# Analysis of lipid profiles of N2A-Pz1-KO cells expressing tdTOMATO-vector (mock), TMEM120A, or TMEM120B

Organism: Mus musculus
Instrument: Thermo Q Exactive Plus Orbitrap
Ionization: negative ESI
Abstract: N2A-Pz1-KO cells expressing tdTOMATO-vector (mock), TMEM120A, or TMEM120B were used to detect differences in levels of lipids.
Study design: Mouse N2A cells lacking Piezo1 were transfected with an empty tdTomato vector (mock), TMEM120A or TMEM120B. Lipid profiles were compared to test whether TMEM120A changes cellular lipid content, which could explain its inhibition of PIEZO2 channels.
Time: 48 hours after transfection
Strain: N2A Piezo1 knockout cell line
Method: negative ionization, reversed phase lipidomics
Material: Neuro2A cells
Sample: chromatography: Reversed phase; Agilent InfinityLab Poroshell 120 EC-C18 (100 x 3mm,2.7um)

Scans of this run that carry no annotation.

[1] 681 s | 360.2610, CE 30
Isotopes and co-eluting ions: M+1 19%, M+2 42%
> 97.0263	2
> 97.0317	3
> 103.0242	3
> 104.0210	100
> 159.1358	1
> 169.0129	1
> 244.2261	1
> 255.2062	2
> 255.2332	62
> 256.2362	2

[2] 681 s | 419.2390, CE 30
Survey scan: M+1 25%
> 59.0137	32
> 97.0276	1
> 141.0171	23
> 255.2332	100
> 337.2363	58

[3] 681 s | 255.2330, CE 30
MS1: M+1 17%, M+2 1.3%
> 71.9916	1
> 255.2331	100

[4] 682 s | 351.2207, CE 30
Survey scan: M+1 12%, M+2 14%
> 255.2332	100

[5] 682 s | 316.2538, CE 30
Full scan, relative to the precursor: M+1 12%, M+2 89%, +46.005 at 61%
> 97.0324	1
> 255.2332	100
> 256.2365	15

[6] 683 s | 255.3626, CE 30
> 255.1783	1
> 255.2332	100
> 255.2891	1

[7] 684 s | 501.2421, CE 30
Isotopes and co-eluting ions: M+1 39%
> 59.0137	30
> 97.0295	6
> 141.0171	47
> 227.9189	3
> 228.0775	3
> 255.2332	100
> 337.2362	87
> 344.8037	3
> 347.0456	3
> 441.7124	3

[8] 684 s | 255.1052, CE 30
> 255.1774	1
> 255.2332	100
> 255.2889	1

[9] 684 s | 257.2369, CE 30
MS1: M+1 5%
> 257.2395	100
> 257.2966	1

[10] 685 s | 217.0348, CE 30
> 51.9796	1
> 59.0138	14
> 86.0102	3
> 87.0065	1
> 97.0282	2
> 97.0340	1
> 121.0295	1
> 174.9927	5
> 199.0242	1
> 217.0349	100

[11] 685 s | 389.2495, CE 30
> 59.0136	5
> 97.0279	7
> 132.0130	13
> 133.0094	100
> 255.2060	4
> 255.2333	95
> 256.2372	11
> 283.2635	5
> 345.2794	8
> 389.2543	3

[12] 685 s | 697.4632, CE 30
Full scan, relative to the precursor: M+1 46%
> 59.0136	9
> 59.9856	2
> 93.1227	2
> 97.0296	5
> 141.0169	7
> 217.0421	3
> 255.2333	100
> 337.2364	61
> 533.4572	16
> 583.3610	3

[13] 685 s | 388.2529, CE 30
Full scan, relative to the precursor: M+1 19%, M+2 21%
> 59.0136	4
> 97.0283	5
> 97.0340	2
> 131.0161	4
> 132.0130	100
> 255.2059	4
> 255.2331	88
> 256.2370	6
> 306.2519	17
> 388.2532	6

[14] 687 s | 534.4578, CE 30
> 78.9591	3
> 140.0117	1
> 196.0382	7
> 214.0490	2
> 255.2332	23
> 256.2365	23
> 337.3115	100
> 534.4587	9

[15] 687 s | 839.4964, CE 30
> 78.9590	44
> 81.0347	20
> 83.0504	100
> 97.0273	20
> 97.0336	18
> 152.9956	19
> 241.0128	45
> 283.2639	54
> 419.2519	14
> 839.4987	70

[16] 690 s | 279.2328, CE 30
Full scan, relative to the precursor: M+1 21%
> 59.0137	1
> 279.2330	100

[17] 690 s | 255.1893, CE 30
> 255.1781	1
> 255.2332	100
> 255.2890	1

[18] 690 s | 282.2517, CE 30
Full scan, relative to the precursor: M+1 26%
> 97.0320	1
> 282.2522	100

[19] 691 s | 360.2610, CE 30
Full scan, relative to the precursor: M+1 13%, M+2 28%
> 82.9481	1
> 97.0314	2
> 103.0248	2
> 104.0210	100
> 104.9847	1
> 248.2357	1
> 255.2057	2
> 255.2334	67
> 256.2363	4
> 354.6618	1

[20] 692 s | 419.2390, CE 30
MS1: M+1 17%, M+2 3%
> 59.0138	33
> 97.0320	1
> 141.0171	25
> 255.2333	100
> 281.2501	1
> 337.2363	62

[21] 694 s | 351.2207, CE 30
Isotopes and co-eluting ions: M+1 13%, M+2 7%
> 97.0316	1
> 255.2332	100
> 269.2484	1

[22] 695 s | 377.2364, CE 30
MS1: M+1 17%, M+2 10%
> 281.2487	100

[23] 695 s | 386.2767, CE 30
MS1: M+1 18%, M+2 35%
> 89.9206	1
> 97.0303	4
> 103.0248	3
> 104.0210	93
> 191.2161	1
> 253.2217	1
> 255.2336	2
> 281.2487	100
> 282.2515	3

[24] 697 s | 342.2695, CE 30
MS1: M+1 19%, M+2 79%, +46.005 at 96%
> 97.0282	1
> 281.2487	100
> 282.2518	5

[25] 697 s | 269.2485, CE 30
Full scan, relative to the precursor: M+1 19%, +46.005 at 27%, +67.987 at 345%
> 71.5781	4
> 97.0316	1
> 269.2487	100

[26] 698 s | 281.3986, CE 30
> 281.1833	1
> 281.2487	100
> 281.3136	1

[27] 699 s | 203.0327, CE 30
> 59.0138	4
> 97.0328	1
> 121.0296	100
> 160.8927	2
> 203.0344	2

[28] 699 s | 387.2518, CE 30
> 59.0137	4
> 97.0264	1
> 97.0327	1
> 104.0209	9
> 105.0173	95
> 141.0168	3
> 281.2487	100
> 282.2520	10
> 305.2489	20
> 387.2506	4

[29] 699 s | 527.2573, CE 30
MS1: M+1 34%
> 50.0668	5
> 59.0137	27
> 61.9133	4
> 97.0291	9
> 124.1646	5
> 141.0172	34
> 281.2487	100
> 363.2516	77

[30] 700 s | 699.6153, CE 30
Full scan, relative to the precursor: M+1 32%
> 54.9604	2
> 63.9369	2
> 96.8967	2
> 97.0313	3
> 209.8936	2
> 281.2488	100

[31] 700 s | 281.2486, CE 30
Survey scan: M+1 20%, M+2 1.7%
> 72.3701	1
> 281.2487	100

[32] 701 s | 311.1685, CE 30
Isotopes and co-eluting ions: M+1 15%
> 59.0136	1
> 97.0275	4
> 97.0342	2
> 124.9653	1
> 183.0120	4
> 246.1133	1
> 311.1688	100

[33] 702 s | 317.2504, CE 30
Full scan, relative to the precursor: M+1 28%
> 97.0306	2
> 255.2332	100
> 256.2365	4
> 307.0799	1

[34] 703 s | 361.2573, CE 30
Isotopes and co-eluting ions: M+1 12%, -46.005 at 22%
> 59.0136	5
> 59.0184	3
> 61.9069	3
> 97.0319	4
> 104.0210	9
> 105.0172	100
> 220.2212	3
> 255.2333	67
> 256.2358	6
> 279.2328	53

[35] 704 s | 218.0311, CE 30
> 59.0137	3
> 86.0106	2
> 87.0070	2
> 97.0297	3
> 146.0727	2
> 218.0314	100

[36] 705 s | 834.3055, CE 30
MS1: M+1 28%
> 59.0138	100
> 72.9211	7
> 97.0265	8
> 97.0318	12
> 128.1424	7
> 205.2486	10
> 207.2620	7
> 282.2791	9
> 284.2958	17
> 538.6313	9

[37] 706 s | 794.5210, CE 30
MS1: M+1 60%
> 59.0137	21
> 78.9592	7
> 81.0348	7
> 83.0503	100
> 97.0327	7
> 127.0403	6
> 145.0503	6
> 255.2336	56
> 257.1756	41
> 720.4827	28

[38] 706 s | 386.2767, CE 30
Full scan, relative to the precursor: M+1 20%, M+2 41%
> 59.0137	4
> 67.9831	2
> 71.8879	11
> 76.0754	2
> 97.0278	4
> 97.0332	2
> 103.0242	2
> 104.0210	100
> 281.2488	98
> 282.2515	4

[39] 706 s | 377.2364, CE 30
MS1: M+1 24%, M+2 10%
> 71.4086	6
> 71.4131	5
> 97.0280	3
> 263.5896	1
> 281.2487	100

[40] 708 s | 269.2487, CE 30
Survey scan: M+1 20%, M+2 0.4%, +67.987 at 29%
> 269.1884	1
> 269.2487	100
> 269.2971	1
> 269.3086	1

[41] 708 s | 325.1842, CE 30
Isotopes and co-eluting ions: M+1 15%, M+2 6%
> 72.0282	1
> 97.0291	4
> 108.0798	1
> 183.0118	3
> 248.7715	1
> 325.1844	100

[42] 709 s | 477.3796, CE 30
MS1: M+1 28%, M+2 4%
> 52.0351	2
> 59.0137	100
> 97.0292	3
> 406.9311	2

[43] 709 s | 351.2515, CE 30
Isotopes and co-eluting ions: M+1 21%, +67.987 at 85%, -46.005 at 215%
> 59.0137	12
> 67.0596	1
> 97.0312	3
> 255.2331	44
> 269.2487	100
> 269.2787	3
> 273.9760	1
> 351.2523	19

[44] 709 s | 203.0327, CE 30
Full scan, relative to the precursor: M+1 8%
> 59.0137	5
> 71.9541	3
> 121.0296	100
> 160.8928	2
> 203.0361	2

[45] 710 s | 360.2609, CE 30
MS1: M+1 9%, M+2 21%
> 97.0322	19
> 104.0210	100
> 115.8652	8
> 123.9382	7
> 255.2327	66
> 313.8907	7

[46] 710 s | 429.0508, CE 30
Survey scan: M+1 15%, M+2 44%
> 50.9450	12
> 59.0138	100
> 97.0309	18
> 199.8613	11
> 203.8302	12
> 218.2204	11
> 255.2318	27

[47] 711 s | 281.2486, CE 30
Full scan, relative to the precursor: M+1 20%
> 72.3720	1
> 281.2487	100

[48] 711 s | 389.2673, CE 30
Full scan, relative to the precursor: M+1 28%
> 59.0138	12
> 97.0283	3
> 133.0096	3
> 255.2316	3
> 283.2628	4
> 307.2281	3
> 307.2644	100
> 345.2796	4
> 359.4414	2
> 389.2684	18

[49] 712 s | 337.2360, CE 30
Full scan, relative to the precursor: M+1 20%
> 59.0137	12
> 97.0302	2
> 255.2331	100
> 337.2362	18

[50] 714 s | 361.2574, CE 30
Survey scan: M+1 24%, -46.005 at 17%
> 59.0136	10
> 97.0299	10
> 104.0210	12
> 105.0173	100
> 120.0597	5
> 230.8174	5
> 255.2330	70
> 279.2325	37
> 325.9576	6
> 351.7792	4

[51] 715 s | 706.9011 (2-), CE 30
> 101.0245	9
> 290.0886	27
> 372.6991	7
> 538.7039	7
> 549.5637	7
> 640.7097	7
> 666.5038	7
> 769.0114	6
> 1354.7845	100
> 1355.7834	14

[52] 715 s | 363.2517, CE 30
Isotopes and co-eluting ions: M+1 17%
> 59.0138	11
> 97.0284	1
> 116.9723	1
> 281.2486	100
> 363.2516	18

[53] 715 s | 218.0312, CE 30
> 59.0136	4
> 60.0169	2
> 86.0105	3
> 87.0067	3
> 97.0287	5
> 97.0343	2
> 115.1218	2
> 158.0131	2
> 195.8853	2
> 218.0314	100

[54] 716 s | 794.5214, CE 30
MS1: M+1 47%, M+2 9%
> 59.0137	17
> 81.0349	8
> 83.0503	100
> 97.0274	15
> 97.0341	8
> 168.0443	5
> 201.8511	6
> 255.2335	52
> 257.1757	53
> 720.4874	35

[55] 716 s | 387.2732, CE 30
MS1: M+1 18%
> 59.0137	39
> 97.0330	4
> 104.0209	6
> 105.0171	55
> 141.0171	100
> 223.0204	6
> 254.0582	4
> 281.2487	63
> 282.2524	7
> 305.2492	13

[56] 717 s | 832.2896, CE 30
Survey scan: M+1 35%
> 59.0138	100
> 97.0326	27
> 99.9747	7
> 104.9549	6
> 282.2808	26
> 352.2558	6
> 540.9388	7
> 580.6002	6
> 635.2849	7

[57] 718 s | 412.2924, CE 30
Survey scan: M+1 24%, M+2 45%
> 76.9038	7
> 97.0258	19
> 97.0328	39
> 104.0209	48
> 271.2606	7
> 307.2644	100
> 371.7344	7

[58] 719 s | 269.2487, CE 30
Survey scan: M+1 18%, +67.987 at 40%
> 269.1879	1
> 269.2487	100
> 269.3089	1

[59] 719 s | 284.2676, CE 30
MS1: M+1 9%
> 97.0320	2
> 193.1180	1
> 216.7694	1
> 217.9154	1
> 225.7739	1
> 284.2679	100

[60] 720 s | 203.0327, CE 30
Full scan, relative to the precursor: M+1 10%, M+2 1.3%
> 59.0138	4
> 121.0296	100
> 160.8927	1
> 203.0352	2
